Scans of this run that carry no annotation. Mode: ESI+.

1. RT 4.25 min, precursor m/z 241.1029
95.085 (10%)  105.030 (5%)  119.071 (9%)  137.088 (6%)  161.136 (10%)  167.021 (10%)  179.126 (5%)  184.091 (9%)  195.021 (9%)  205.110 (9%)  222.149 (10%)  229.071 (13%)  230.084 (6%)  230.118 (8%)  233.112 (13%)  241.104 (100%)

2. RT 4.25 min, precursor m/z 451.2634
104.102 (13%)  107.082 (13%)  119.089 (13%)  137.093 (12%)  153.126 (11%)  159.098 (13%)  181.047 (10%)  183.100 (11%)  189.090 (11%)  189.126 (13%)  199.156 (10%)  204.144 (13%)  207.106 (15%)  216.182 (11%)  223.091 (15%)  227.140 (12%)  229.044 (12%)  230.861 (12%)  233.073 (20%)  258.036 (13%)  266.131 (10%)  267.120 (10%)  269.220 (12%)  307.143 (12%)  307.190 (11%)  321.131 (12%)  351.218 (12%)  352.234 (13%)  374.196 (13%)  398.234 (11%)  414.221 (11%)  421.250 (11%)  433.248 (18%)  436.202 (13%)  449.247 (69%)  451.263 (100%)

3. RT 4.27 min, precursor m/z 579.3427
89.063 (25%)  107.067 (24%)  133.083 (32%)  177.085 (25%)  183.076 (22%)  192.996 (23%)  213.123 (25%)  219.132 (22%)  231.185 (30%)  235.135 (22%)  245.084 (25%)  289.088 (22%)  293.155 (22%)  303.671 (22%)  305.155 (29%)  327.202 (22%)  331.227 (26%)  337.157 (22%)  340.232 (30%)  353.199 (23%)  362.136 (23%)  363.207 (22%)  365.194 (49%)  365.234 (25%)  387.210 (26%)  393.227 (26%)  399.253 (28%)  435.233 (38%)  517.276 (22%)  519.289 (22%)  521.308 (25%)  542.416 (22%)  560.325 (27%)  576.316 (32%)  577.118 (22%)  577.326 (100%)

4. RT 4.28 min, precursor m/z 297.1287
125.091 (6%)  139.082 (5%)  159.078 (5%)  164.118 (4%)  167.142 (5%)  170.165 (6%)  211.091 (6%)  219.167 (6%)  225.002 (4%)  236.123 (7%)  238.187 (6%)  239.134 (5%)  239.193 (3%)  245.059 (7%)  250.189 (4%)  253.076 (8%)  254.215 (5%)  260.165 (5%)  261.100 (3%)  261.184 (5%)  267.055 (4%)  275.071 (3%)  278.178 (5%)  279.195 (4%)  295.204 (6%)  297.131 (100%)

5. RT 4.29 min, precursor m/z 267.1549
93.074 (5%)  105.075 (9%)  107.096 (11%)  124.118 (5%)  149.094 (9%)  153.129 (8%)  160.932 (2%)  161.096 (11%)  163.071 (11%)  171.089 (10%)  185.111 (11%)  193.129 (9%)  194.121 (7%)  202.107 (10%)  215.045 (6%)  231.128 (10%)  232.189 (8%)  233.158 (10%)  236.046 (14%)  241.026 (5%)  241.122 (11%)  245.068 (8%)  248.114 (12%)  249.139 (15%)  254.053 (13%)  263.080 (7%)  265.151 (10%)  267.155 (100%)

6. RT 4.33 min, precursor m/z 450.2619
97.102 (9%)  109.065 (12%)  125.099 (15%)  134.977 (9%)  165.094 (9%)  181.101 (13%)  191.145 (10%)  192.088 (9%)  205.085 (10%)  213.128 (10%)  223.127 (9%)  227.061 (20%)  227.128 (100%)  228.133 (15%)  232.101 (11%)  234.087 (11%)  245.138 (56%)  245.190 (11%)  263.080 (23%)  263.171 (10%)  276.166 (10%)  278.149 (10%)  288.077 (10%)  293.172 (9%)  301.097 (13%)  303.118 (10%)  309.106 (10%)  309.169 (10%)  324.083 (10%)  333.166 (13%)  335.179 (11%)  393.231 (10%)  397.224 (34%)  415.235 (62%)  422.208 (9%)  448.262 (14%)

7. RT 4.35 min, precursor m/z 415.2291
97.099 (30%)  99.045 (42%)  107.089 (45%)  108.089 (31%)  123.035 (34%)  125.095 (100%)  126.093 (31%)  142.059 (35%)  160.117 (31%)  167.067 (31%)  171.100 (39%)  181.054 (36%)  183.135 (43%)  187.148 (33%)  188.078 (35%)  189.111 (78%)  219.073 (35%)  223.020 (29%)  227.139 (28%)  233.079 (33%)  233.103 (34%)  252.978 (35%)  261.049 (38%)  261.158 (34%)  283.149 (28%)  284.168 (42%)  313.148 (33%)  353.195 (34%)  362.212 (34%)  379.174 (33%)  397.126 (43%)  397.218 (48%)  397.249 (31%)  401.089 (39%)  413.208 (30%)  413.263 (46%)

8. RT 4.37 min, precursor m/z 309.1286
101.052 (7%)  123.048 (6%)  123.075 (6%)  125.058 (5%)  125.096 (7%)  135.079 (7%)  141.057 (6%)  141.097 (7%)  147.116 (6%)  159.085 (11%)  161.139 (5%)  165.050 (6%)  167.067 (7%)  167.106 (6%)  188.989 (6%)  195.099 (6%)  197.115 (7%)  207.133 (6%)  209.149 (6%)  221.162 (7%)  235.172 (5%)  236.108 (6%)  239.177 (6%)  243.176 (5%)  264.095 (6%)  270.096 (5%)  275.071 (6%)  275.194 (9%)  277.093 (5%)  279.142 (7%)  291.196 (7%)  307.158 (12%)  307.181 (10%)  307.221 (5%)  307.361 (8%)  309.130 (100%)

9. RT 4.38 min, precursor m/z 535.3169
93.069 (14%)  100.046 (14%)  153.028 (14%)  153.074 (13%)  179.070 (17%)  181.045 (14%)  183.098 (16%)  209.078 (14%)  211.132 (21%)  227.140 (14%)  274.193 (14%)  289.088 (16%)  291.154 (24%)  297.141 (15%)  299.138 (17%)  309.165 (22%)  331.162 (15%)  335.175 (15%)  345.139 (14%)  351.144 (15%)  351.217 (19%)  377.235 (21%)  379.209 (25%)  389.186 (19%)  419.212 (17%)  432.511 (14%)  461.214 (15%)  462.041 (15%)  471.268 (14%)  473.232 (14%)  475.251 (14%)  517.264 (17%)  532.294 (19%)  532.801 (18%)  533.306 (48%)  535.322 (100%)

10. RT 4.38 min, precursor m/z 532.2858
101.102 (62%)  121.101 (50%)  127.133 (48%)  157.097 (47%)  159.105 (85%)  175.116 (48%)  177.087 (55%)  181.077 (48%)  187.075 (55%)  187.146 (50%)  213.121 (100%)  216.074 (72%)  233.070 (50%)  239.153 (50%)  252.168 (63%)  265.183 (50%)  267.188 (50%)  274.018 (60%)  287.157 (55%)  289.115 (47%)  291.159 (47%)  323.147 (50%)  324.086 (47%)  335.182 (48%)  338.105 (62%)  351.215 (50%)  365.166 (63%)  391.206 (53%)  429.233 (53%)  449.253 (67%)  474.169 (47%)  477.346 (48%)  487.184 (47%)  514.316 (47%)  517.270 (52%)  518.280 (53%)

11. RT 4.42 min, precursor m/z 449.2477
122.102 (26%)  131.088 (23%)  133.067 (21%)  135.079 (25%)  157.124 (22%)  179.102 (23%)  183.103 (21%)  201.145 (21%)  211.135 (27%)  245.077 (28%)  249.144 (37%)  250.125 (21%)  265.140 (21%)  274.140 (23%)  289.145 (20%)  292.088 (30%)  307.152 (36%)  308.129 (27%)  314.203 (21%)  317.147 (23%)  335.215 (26%)  349.210 (21%)  351.181 (21%)  390.263 (21%)  397.265 (21%)  414.273 (21%)  429.188 (43%)  431.271 (28%)  433.255 (26%)  434.219 (29%)  438.742 (22%)  447.189 (27%)  447.240 (49%)  447.278 (28%)  447.726 (22%)  449.251 (100%)

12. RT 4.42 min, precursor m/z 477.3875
89.061 (24%)  99.043 (22%)  113.111 (26%)  115.079 (28%)  121.101 (25%)  133.084 (23%)  181.047 (25%)  183.178 (26%)  190.119 (24%)  192.145 (23%)  195.104 (25%)  197.087 (26%)  209.120 (24%)  240.230 (100%)  241.231 (42%)  260.177 (25%)  269.102 (25%)  275.153 (22%)  279.162 (27%)  290.291 (25%)  296.156 (22%)  306.178 (22%)  319.150 (31%)  360.255 (27%)  393.243 (31%)  404.230 (24%)  405.195 (23%)  414.281 (25%)  421.289 (25%)  433.220 (24%)  457.253 (28%)  457.295 (28%)  465.733 (27%)  475.266 (95%)  475.308 (34%)  477.392 (55%)

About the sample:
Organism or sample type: Homo sapiens
Acquired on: maXis
Time: Week 4
Clinical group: healthy
Material: skin swab, lower back
Method: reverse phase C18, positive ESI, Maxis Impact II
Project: Lululemon clothes study
Tags: clothes, beauty
